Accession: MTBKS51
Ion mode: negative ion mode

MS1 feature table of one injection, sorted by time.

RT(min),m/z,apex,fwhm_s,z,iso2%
3.54,247.063,4.6e1,4,-,-
3.54,144.046,1.1e1,3,-,-
3.55,190.930,9.9e0,4,-,-
3.56,455.094,5.1e1,5,-,-
3.56,293.126,4.1e1,3,-,-
3.58,323.135,5.6e1,3,-,-
3.58,372.051,2.1e1,4,-,-
3.58,786.156,6.1e0,3,-,-
3.59,455.101,5.6e1,6,-,-
3.59,648.187,2.5e1,3,-,-
3.59,1377.474,1.0e1,6,-,-
3.59,147.897,6.1e0,4,-,-
3.61,162.984,1.0e1,5,-,-
3.61,373.032,8.1e0,5,-,-
3.61,390.030,7.8e0,3,-,-
3.62,103.925,1.2e1,11,-,-
3.62,101.952,1.0e1,6,-,-
3.62,100.936,5.1e0,5,-,-
3.63,117.933,6.6e0,4,-,-
3.64,1133.305,3.0e1,2,-,-
3.64,537.115,2.4e1,3,1,-
3.64,469.772,5.1e0,7,-,-
3.65,1537.017,1.0e1,3,-,-
3.66,785.176,8.1e0,5,-,-
3.66,151.041,6.1e0,6,-,-
3.67,448.057,2.4e1,5,-,-
3.68,175.066,6.1e0,4,-,-
3.69,116.928,3.5e1,11,-,-
3.69,784.152,2.9e1,5,-,-
3.69,146.939,1.1e1,6,-,-
3.69,162.895,8.1e0,4,-,-
3.70,338.112,2.6e1,3,-,-
3.70,183.018,1.7e1,11,-,-
3.70,134.985,1.1e1,5,-,-
3.70,118.998,8.1e0,6,-,-
3.70,247.061,5.1e1,3,-,-
3.70,262.855,7.9e0,5,-,-
3.71,372.039,1.7e1,4,-,-
3.71,465.059,5.1e0,4,-,-
3.72,455.104,4.6e1,3,1,-
